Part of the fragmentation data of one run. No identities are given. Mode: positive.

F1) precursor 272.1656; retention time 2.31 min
	70.036 , 18.5
	84.053 , 27.7
	86.069 , 15.2
	116.046 , 36.9
	120.057 , 6.8
	129.080 , 100.0
	130.082 , 6.1
	183.131 , 6.7
	198.106 , 6.9
	210.143 , 8.7
	216.118 , 18.2
	249.145 , 6.1
	256.151 , 10.8
	267.157 , 9.8

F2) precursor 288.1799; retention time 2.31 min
	70.036 , 16.0
	72.052 , 25.0
	84.054 , 30.5
	86.069 , 19.9
	110.046 , 23.3
	112.062 , 7.8
	120.057 , 17.4
	129.079 , 100.0
	130.042 , 20.2
	144.059 , 7.8
	156.057 , 9.2
	158.075 , 16.8
	168.060 , 9.0
	170.077 , 12.0

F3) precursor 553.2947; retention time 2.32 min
	70.036 , 16.1
	127.064 , 62.3
	129.080 , 14.4
	132.043 , 13.8
	155.061 , 100.0
	156.063 , 9.7
	171.057 , 15.1
	183.131 , 10.3
	229.103 , 88.5
	230.106 , 10.8
	250.141 , 10.1
	286.128 , 29.0
	325.178 , 10.8
	553.295 , 16.6

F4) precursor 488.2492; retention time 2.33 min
	70.036 , 29.3
	104.028 , 46.6
	130.027 , 30.2
	147.055 , 82.4
	183.131 , 100.0
	201.089 , 38.6
	211.128 , 37.6
	229.086 , 32.3
	244.115 , 36.5
	260.147 , 34.2
	341.173 , 22.8
	342.175 , 52.3
	357.204 , 45.1
	488.249 , 25.6

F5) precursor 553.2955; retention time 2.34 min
	70.036 , 14.5
	127.064 , 65.4
	129.080 , 11.1
	132.043 , 12.9
	155.061 , 100.0
	156.064 , 10.0
	171.057 , 10.8
	183.131 , 10.3
	229.103 , 91.3
	230.106 , 11.6
	250.141 , 10.9
	286.128 , 33.0
	325.177 , 10.4
	553.295 , 18.5

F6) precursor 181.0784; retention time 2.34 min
	70.036 , 20.1
	84.017 , 9.5
	97.050 , 4.2
	125.047 , 100.0
	126.052 , 6.0
	135.070 , 7.8
	153.082 , 9.2
	181.079 , 73.3

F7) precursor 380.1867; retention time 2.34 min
	70.036 , 16.8
	84.017 , 14.1
	129.080 , 10.3
	130.027 , 59.1
	147.055 , 32.4
	183.106 , 10.1
	183.131 , 13.9
	213.072 , 10.8
	227.099 , 10.9
	255.096 , 17.5
	272.123 , 100.0
	273.126 , 15.1
	315.167 , 56.5
	375.174 , 38.5

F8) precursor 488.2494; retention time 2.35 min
	70.036 , 45.1
	104.028 , 45.6
	120.057 , 39.2
	130.027 , 30.9
	147.055 , 91.9
	183.131 , 100.0
	201.089 , 34.5
	211.128 , 33.9
	229.085 , 29.7
	244.115 , 66.8
	260.147 , 32.3
	341.173 , 43.9
	342.175 , 50.6
	357.204 , 41.7

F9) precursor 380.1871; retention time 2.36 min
	70.036 , 18.4
	84.017 , 13.9
	129.080 , 11.9
	130.027 , 58.0
	147.055 , 30.3
	183.131 , 12.0
	213.071 , 10.6
	227.099 , 12.1
	255.096 , 17.5
	272.123 , 100.0
	273.126 , 12.6
	315.167 , 53.1
	316.170 , 8.7
	375.173 , 39.3

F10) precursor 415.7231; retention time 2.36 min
	70.036 , 21.1
	72.052 , 9.1
	136.053 , 20.8
	143.096 , 49.8
	175.100 , 37.1
	226.104 , 22.2
	233.113 , 59.5
	234.117 , 9.1
	261.110 , 13.6
	286.139 , 13.0
	330.667 , 8.4
	383.196 , 30.0
	400.224 , 100.0
	401.226 , 21.5

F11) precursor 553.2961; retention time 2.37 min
	70.036 , 18.3
	115.063 , 10.9
	127.064 , 62.9
	129.079 , 15.0
	132.043 , 12.6
	155.061 , 100.0
	171.057 , 22.4
	183.131 , 13.9
	189.069 , 9.8
	212.124 , 13.3
	229.103 , 80.6
	230.106 , 12.9
	286.128 , 31.8
	553.295 , 18.5

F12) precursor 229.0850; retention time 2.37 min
	115.030 , 6.3
	125.048 , 17.9
	142.044 , 4.8
	153.081 , 4.0
	168.049 , 3.8
	181.079 , 33.2
	183.073 , 100.0
	184.077 , 7.8
	229.082 , 4.7

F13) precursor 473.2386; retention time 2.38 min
	70.036 , 29.0
	115.063 , 15.6
	127.064 , 13.7
	129.080 , 16.2
	136.054 , 25.3
	143.097 , 61.5
	171.094 , 14.5
	226.104 , 28.6
	233.114 , 100.0
	234.117 , 17.0
	258.119 , 13.7
	261.110 , 22.2
	388.184 , 18.2
	400.224 , 19.7

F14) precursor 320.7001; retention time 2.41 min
	70.036 , 24.2
	72.052 , 31.9
	86.069 , 42.9
	116.047 , 12.6
	127.064 , 71.8
	155.061 , 100.0
	158.072 , 18.5
	169.114 , 42.9
	175.100 , 78.5
	185.147 , 39.4
	197.112 , 12.2
	226.140 , 13.8
	257.147 , 16.2
	274.175 , 12.8

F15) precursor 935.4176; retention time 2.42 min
	203.086 , 30.5
	269.112 , 28.5
	274.127 , 12.6
	284.112 , 33.5
	287.123 , 29.7
	450.194 , 16.0
	486.216 , 100.0
	487.219 , 25.9
	649.283 , 17.1
	705.321 , 12.0
	715.305 , 13.6
	733.318 , 50.0
	734.319 , 20.9
	935.416 , 38.5

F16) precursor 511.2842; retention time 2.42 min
	70.036 , 17.5
	127.064 , 66.9
	129.079 , 12.4
	155.061 , 100.0
	156.062 , 11.8
	171.057 , 11.5
	183.131 , 13.8
	187.090 , 46.0
	230.098 , 8.5
	244.115 , 33.8
	250.142 , 11.3
	268.153 , 8.2
	325.177 , 12.7
	511.284 , 11.3

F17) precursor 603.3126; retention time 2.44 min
	70.036 , 8.2
	127.064 , 7.0
	136.054 , 10.2
	147.055 , 15.9
	155.061 , 8.8
	169.114 , 15.5
	171.058 , 6.3
	197.111 , 19.7
	233.114 , 7.0
	244.115 , 100.0
	245.118 , 14.3
	261.110 , 6.0
	407.186 , 8.7
	603.312 , 16.4

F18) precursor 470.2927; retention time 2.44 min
	70.036 , 27.8
	86.069 , 25.4
	127.064 , 21.1
	129.079 , 21.8
	130.028 , 19.1
	147.055 , 56.1
	155.061 , 22.1
	171.057 , 13.5
	183.131 , 100.0
	184.134 , 14.2
	211.128 , 56.1
	260.147 , 26.4
	357.204 , 36.9
	470.294 , 14.2

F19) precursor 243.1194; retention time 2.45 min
	70.036 , 16.7
	84.017 , 99.4
	84.053 , 14.9
	85.021 , 5.8
	86.069 , 100.0
	91.029 , 5.2
	98.950 , 6.6
	110.047 , 14.0
	120.057 , 18.5
	129.079 , 5.8
	132.079 , 22.8
	197.111 , 6.9
	199.073 , 5.2
	227.069 , 23.8

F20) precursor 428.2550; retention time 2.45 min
	70.036 , 73.8
	84.054 , 38.7
	86.069 , 100.0
	110.046 , 54.4
	115.063 , 51.6
	120.057 , 51.1
	127.064 , 82.2
	129.079 , 97.1
	143.097 , 44.3
	155.061 , 84.4
	171.058 , 46.4
	183.131 , 42.7
	199.163 , 45.1
	428.255 , 54.5

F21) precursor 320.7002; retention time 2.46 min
	70.036 , 39.6
	72.052 , 38.7
	84.053 , 21.5
	86.069 , 53.4
	110.047 , 41.5
	116.046 , 16.6
	120.057 , 30.7
	127.063 , 80.3
	155.061 , 100.0
	158.072 , 20.7
	169.115 , 44.8
	175.100 , 75.4
	185.147 , 40.7
	257.147 , 16.4

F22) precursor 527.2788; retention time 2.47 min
	70.036 , 47.9
	127.064 , 81.5
	129.080 , 44.5
	132.043 , 45.7
	143.096 , 48.1
	155.061 , 94.2
	171.057 , 48.2
	171.093 , 36.7
	195.132 , 46.5
	226.104 , 61.1
	240.120 , 56.2
	283.129 , 55.2
	368.221 , 100.0
	396.217 , 44.0

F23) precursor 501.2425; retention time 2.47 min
	70.036 , 13.7
	127.064 , 12.4
	129.079 , 13.1
	130.027 , 12.3
	132.058 , 8.1
	147.055 , 47.2
	155.061 , 13.6
	159.071 , 7.4
	171.057 , 9.7
	187.068 , 16.3
	227.087 , 12.0
	230.113 , 8.9
	244.115 , 100.0
	245.118 , 14.3

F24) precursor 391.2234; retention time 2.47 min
	70.036 , 29.9
	86.069 , 20.4
	115.062 , 32.0
	116.047 , 14.5
	120.057 , 11.0
	127.064 , 90.6
	129.080 , 20.5
	155.061 , 100.0
	169.114 , 26.7
	183.131 , 19.0
	226.140 , 12.6
	254.137 , 13.7
	261.143 , 15.4
	279.122 , 42.5

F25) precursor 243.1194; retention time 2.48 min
	84.017 , 13.7
	84.053 , 15.1
	86.069 , 11.8
	97.013 , 17.2
	105.045 , 10.4
	120.057 , 16.0
	123.003 , 24.5
	139.036 , 18.3
	166.049 , 22.0
	167.033 , 15.4
	184.060 , 20.3
	199.073 , 20.9
	209.059 , 13.3
	227.069 , 100.0

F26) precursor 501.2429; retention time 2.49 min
	70.036 , 15.5
	127.064 , 10.4
	129.080 , 13.3
	130.027 , 14.3
	132.058 , 8.0
	147.055 , 50.0
	155.061 , 13.6
	159.071 , 7.4
	171.057 , 10.2
	187.069 , 17.0
	227.088 , 12.7
	230.113 , 9.3
	244.115 , 100.0
	245.118 , 15.6

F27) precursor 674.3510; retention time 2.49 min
	147.055 , 10.8
	227.088 , 3.8
	233.114 , 13.1
	244.115 , 100.0
	245.118 , 13.8
	261.110 , 8.0
	268.153 , 5.0
	407.186 , 4.6
	504.242 , 19.5
	505.245 , 6.5

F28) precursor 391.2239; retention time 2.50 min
	70.036 , 52.3
	86.069 , 33.8
	110.047 , 17.8
	115.062 , 28.1
	120.057 , 16.8
	127.064 , 60.9
	129.079 , 38.4
	143.097 , 19.1
	155.061 , 74.8
	169.114 , 26.5
	183.130 , 25.6
	226.104 , 17.6
	279.122 , 100.0
	280.125 , 18.5

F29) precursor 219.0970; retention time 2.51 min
	84.053 , 5.0
	91.027 , 10.4
	93.043 , 4.8
	98.949 , 9.7
	103.029 , 19.7
	110.048 , 5.1
	113.011 , 11.0
	116.962 , 5.3
	120.057 , 100.0
	121.060 , 6.8
	128.036 , 14.9
	129.045 , 5.9
	130.042 , 3.9
	146.075 , 19.6

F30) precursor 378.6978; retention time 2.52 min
	70.036 , 27.7
	84.053 , 27.8
	110.047 , 87.4
	120.057 , 20.9
	127.064 , 40.5
	129.079 , 82.0
	155.061 , 50.3
	166.042 , 42.7
	209.076 , 21.4
	223.140 , 20.3
	226.103 , 19.8
	234.109 , 25.2
	251.137 , 43.1
	263.126 , 100.0

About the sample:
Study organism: Skin microbe isolates
MS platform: impact HD
Preparation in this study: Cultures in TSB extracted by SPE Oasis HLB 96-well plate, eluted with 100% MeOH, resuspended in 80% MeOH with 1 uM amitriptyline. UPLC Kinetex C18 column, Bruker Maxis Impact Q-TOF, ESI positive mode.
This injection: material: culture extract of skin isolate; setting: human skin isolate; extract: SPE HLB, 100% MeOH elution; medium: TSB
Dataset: Human Skin Microbiome Isolates
